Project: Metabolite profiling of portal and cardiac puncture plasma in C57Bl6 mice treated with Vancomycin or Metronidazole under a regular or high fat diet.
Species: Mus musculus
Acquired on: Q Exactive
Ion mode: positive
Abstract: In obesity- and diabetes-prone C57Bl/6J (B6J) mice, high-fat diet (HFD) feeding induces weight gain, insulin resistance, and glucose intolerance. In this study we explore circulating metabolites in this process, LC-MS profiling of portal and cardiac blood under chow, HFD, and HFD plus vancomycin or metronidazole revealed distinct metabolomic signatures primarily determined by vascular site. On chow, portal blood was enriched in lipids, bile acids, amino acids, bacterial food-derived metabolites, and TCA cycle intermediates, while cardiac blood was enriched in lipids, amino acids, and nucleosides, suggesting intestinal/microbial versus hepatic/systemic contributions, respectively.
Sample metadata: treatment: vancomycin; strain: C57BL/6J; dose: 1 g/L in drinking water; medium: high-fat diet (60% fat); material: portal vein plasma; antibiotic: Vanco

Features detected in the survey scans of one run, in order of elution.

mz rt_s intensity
682.121 148 3.4e5
144.981 148 2.8e5
146.980 148 1.7e5
391.281 149 3.2e5
216.194 149 1.1e6
132.101 149 2.7e6
156.101 149 1.2e6
274.199 149 8.0e5
332.252 149 6.7e5
269.184 149 3.6e5
256.189 149 2.1e5
258.058 150 1.9e6
170.117 150 7.4e5
133.105 150 1.9e5
86.096 151 6.3e5
461.855 151 2.2e5
272.184 151 1.7e5
251.184 151 3.6e5
259.061 151 2.2e5
188.127 152 3.6e5
235.168 153 3.0e5
114.029 153 2.8e5
250.986 153 2.7e5
295.046 153 2.1e5
141.040 153 1.8e5
128.106 153 2.9e5
463.853 155 2.3e5
177.090 155 1.0e6
151.005 155 8.9e5
223.025 155 6.0e5
171.075 155 4.8e5
260.184 155 2.1e5
299.147 157 2.0e5
288.079 157 1.8e5
247.053 157 6.8e5
340.045 157 4.0e5
336.051 157 2.6e5
349.235 157 2.4e5
172.071 157 2.4e5
135.080 159 2.0e5
193.142 161 5.7e5
338.048 161 4.8e5
784.659 161 3.1e5
228.158 161 2.5e5
342.042 161 1.8e5
200.127 162 4.2e5
135.101 162 4.0e5
194.080 162 4.0e5
244.062 165 1.8e5
174.112 166 5.7e5
127.049 166 2.9e6
259.187 166 3.3e5
248.109 168 4.4e5
243.096 168 2.9e5
74.060 168 4.9e5
186.112 168 2.8e5
233.091 169 3.7e5
292.163 169 2.6e5
201.101 169 2.3e5
229.096 170 2.0e5
205.096 170 1.9e5
144.981 170 2.7e5
174.050 171 1.3e6
217.055 171 1.5e6
294.139 171 3.3e5
237.168 171 2.9e5
267.096 171 2.1e5
181.052 172 6.2e5
249.081 172 2.0e5
172.096 173 2.1e5
158.080 174 4.5e5
160.096 174 3.9e5
76.272 174 3.3e5
76.271 174 2.3e5
114.037 174 5.0e5
700.566 174 2.7e5
709.067 174 2.5e5
137.070 175 3.6e5
144.981 175 3.4e5
146.980 175 2.2e5
76.272 175 3.7e5
165.111 175 2.5e5
76.271 176 2.5e5
221.120 176 5.8e5
137.070 177 3.7e5
144.981 177 3.0e5
127.049 178 2.7e6
713.061 178 5.4e5
715.058 178 4.4e5
337.173 178 3.1e5
444.054 178 2.9e5
717.055 178 2.7e5
499.054 178 2.1e5
711.064 178 4.5e5
446.051 178 3.2e5
501.051 178 1.7e5
285.045 178 1.8e5
179.127 179 3.9e5
156.065 179 1.9e5
369.185 179 2.9e5
448.048 179 2.1e5
114.037 180 7.2e5
117.054 180 4.3e5
262.036 180 2.4e5
81.033 180 2.3e5
76.271 181 3.8e5
246.078 182 5.1e5
91.021 182 2.2e5
115.038 182 2.1e5
133.049 182 4.2e5
154.060 182 2.6e5
76.271 183 4.6e5
99.043 183 2.7e5
128.045 184 3.8e5
203.076 184 4.7e5
97.039 186 3.3e5
111.055 187 3.8e5
208.096 187 2.8e5
286.210 187 2.2e6
171.050 187 2.3e5
160.132 187 2.1e5
269.184 187 1.2e6
347.121 187 1.0e6
212.163 187 7.1e5
251.101 188 8.2e5
131.117 188 5.7e5
144.981 188 4.8e5
86.096 188 4.6e5
146.980 188 2.6e5
76.384 190 2.0e5
270.187 190 1.9e5
686.511 191 1.9e5
194.047 191 2.8e5
224.090 193 3.3e5
76.384 193 2.3e5
731.522 194 7.5e5
331.268 194 3.1e5
709.448 194 1.7e5
291.168 194 1.6e6
223.153 194 6.8e5
76.272 195 6.6e5
708.445 195 5.1e5
668.453 195 3.7e5
732.524 195 3.3e5
135.101 195 2.5e5
86.096 196 4.6e5
146.080 197 5.0e5
74.351 197 2.9e5
76.384 197 1.9e5
686.172 198 4.1e5
74.351 198 3.7e5
632.166 199 2.7e6
615.180 199 4.0e5
619.181 199 2.0e5
656.126 199 1.8e5
657.198 200 6.2e5
144.981 200 4.3e5
648.161 200 2.7e5
146.980 200 2.5e5
665.164 200 4.4e5
668.181 200 2.8e5
652.149 201 1.9e6
611.245 201 4.6e5
619.158 201 3.4e5
76.272 201 3.2e5
658.202 201 2.4e5
716.126 201 1.7e5
614.176 201 1.0e6
684.138 201 6.4e5
700.132 201 6.2e5
654.127 201 4.2e5
651.139 201 2.9e5
649.169 201 2.8e5
630.172 201 2.0e5
682.120 201 1.8e5
199.143 201 1.2e6
687.166 201 3.6e5
678.170 201 1.9e5
655.152 202 1.9e5
668.143 202 1.8e6
685.168 202 9.7e5
653.153 202 7.3e5
667.179 202 7.2e5
74.351 202 4.5e5
74.350 202 2.8e5
702.129 202 2.3e5
655.129 202 1.6e5
631.158 202 5.7e5
686.135 202 2.2e5
775.217 202 2.1e5
654.147 203 5.2e5
670.141 203 4.5e5
774.214 204 4.2e5
74.060 205 2.3e5
116.045 205 4.1e5
697.205 206 5.2e5
114.091 206 3.2e5
674.129 206 2.6e5
116.045 207 5.8e5
667.135 207 2.0e6
698.208 207 2.0e5
131.533 208 2.1e5
666.126 209 4.9e5
669.130 209 4.7e5
165.111 209 4.7e5
703.134 209 3.5e5
650.131 210 2.3e5
114.054 212 1.9e5
208.063 212 5.1e5
211.188 214 8.9e5
181.032 215 3.3e5
281.194 216 2.3e5
188.066 217 9.9e5
156.039 217 3.2e5
199.045 217 3.0e5
131.056 217 2.2e5
231.071 217 1.7e6
129.065 217 8.8e5
157.071 217 2.0e5
124.058 217 8.6e5
116.045 218 2.0e6
100.075 218 3.9e5
121.068 219 2.3e5
131.056 219 2.0e5
251.076 220 7.0e5
135.101 220 2.9e5
123.050 220 2.8e5
123.057 220 7.8e5
130.049 220 7.6e5
123.060 220 3.5e5
129.065 220 1.4e6
115.050 220 5.3e5
240.034 221 8.5e5
137.045 221 5.6e5
216.122 221 2.2e5
116.045 221 1.3e6
74.096 221 9.0e5
123.050 222 3.3e5
208.098 222 1.9e5
129.065 222 1.7e6
116.045 222 1.2e6
247.091 222 8.6e5
115.050 222 5.6e5
210.113 222 5.2e5
250.986 222 3.2e5
726.141 223 1.9e5
218.137 223 1.9e5
275.104 223 1.9e5
124.052 223 3.7e5
134.026 223 2.7e5
226.142 223 1.9e5
147.076 223 1.9e6
129.065 223 1.9e6
130.049 223 1.1e6
176.037 223 9.3e5
313.089 223 4.0e5
193.087 223 3.9e5
529.357 223 1.9e5
209.117 223 1.7e5
158.080 224 1.8e5
314.086 224 6.8e5
123.050 226 3.3e5
185.127 226 8.6e5
130.049 226 1.0e6
130.158 226 2.3e5
199.107 226 2.0e5
90.054 228 1.9e5
262.090 228 1.7e5
154.043 229 2.6e5
248.111 229 1.7e5
369.349 230 3.3e5
132.065 230 2.6e5
162.075 230 2.8e5
152.099 230 2.0e5
209.137 231 9.2e5
168.122 232 6.6e5
162.054 232 4.2e5
175.086 232 2.0e5
133.085 234 2.7e5
163.086 234 1.8e5
230.101 235 4.9e5
86.060 235 2.6e5
480.275 237 9.1e5
756.556 238 2.1e5
498.285 238 1.0e6
481.278 238 2.6e5
738.528 239 1.9e5
499.289 240 3.2e5
139.049 240 2.0e6
121.039 240 8.2e5
267.178 240 6.3e5
755.553 240 4.0e5
284.205 241 2.6e5
121.039 242 8.4e5
146.059 242 3.5e5
131.533 242 2.1e5
136.061 243 7.5e5
251.089 243 4.0e5
354.064 243 2.9e5
90.054 244 2.5e6
202.106 244 2.6e5
107.052 244 2.5e5
147.050 244 2.2e5
183.075 245 2.5e5
116.053 245 1.9e6
104.045 245 2.6e5
115.044 245 2.4e5
194.047 245 1.5e6
188.073 245 7.3e5
189.061 245 4.3e5
717.194 245 2.0e5
130.049 246 1.3e6
616.171 246 1.3e6
679.121 246 1.0e6
697.205 246 5.3e5
214.179 246 4.7e5
178.052 246 4.2e5
190.106 246 3.6e5
327.137 246 2.1e5
128.106 246 1.9e5
171.101 246 1.8e5
88.039 246 1.8e5
128.045 246 1.7e5
146.055 246 4.0e5
671.173 246 3.7e5
652.149 246 2.3e5
169.085 246 1.7e5
632.166 246 1.6e5
342.246 246 2.9e5
670.178 246 4.9e5
115.045 246 4.2e5
115.052 247 9.9e5
115.055 247 3.6e5
717.158 247 4.8e5
700.131 247 2.0e5
669.175 247 1.1e6
667.135 247 5.0e5
73.039 247 4.7e5
133.069 247 1.8e5
749.226 247 1.9e5
670.120 247 1.9e5
147.075 248 4.6e5
232.189 248 2.8e5
682.121 248 2.8e5
718.161 248 2.0e5
178.118 248 1.3e6
748.223 248 3.8e5
664.156 248 3.2e5
483.791 248 2.0e5
480.790 249 2.3e6
86.096 249 3.3e5
496.764 249 2.6e5
98.023 249 1.7e5
155.042 249 1.5e6
478.792 249 8.8e5
265.112 249 8.3e5
203.076 249 1.9e5
482.788 250 2.4e6
134.057 250 1.0e6
116.047 250 5.9e5
72.044 250 3.3e5
498.761 250 2.2e5
484.785 250 7.6e5
287.108 250 4.9e5
73.039 250 5.0e5
474.840 250 3.1e5
510.203 250 2.9e5
441.327 250 2.1e5
267.057 251 1.6e6
231.071 251 3.0e5
134.066 251 1.8e5
146.055 251 2.8e5
211.037 251 1.9e5
478.836 251 8.0e5
505.864 251 4.9e5
470.348 252 1.9e5
194.065 252 9.0e5
503.866 252 6.0e5
501.868 252 2.2e5
74.096 252 1.7e6
133.085 252 2.7e5
159.028 253 1.0e6
177.038 253 4.9e5
282.153 253 3.7e5
85.039 253 2.2e5
89.059 253 2.2e5
158.080 253 5.4e5
719.052 253 3.9e5
707.070 253 2.1e5
501.051 253 5.3e5
144.065 254 3.9e5
146.055 254 2.0e5
711.064 254 1.5e6
130.158 254 1.2e6
196.125 254 5.5e5
503.048 254 2.9e5
218.065 254 2.6e5
448.048 254 6.6e5
310.184 254 3.1e5
283.173 254 2.9e5
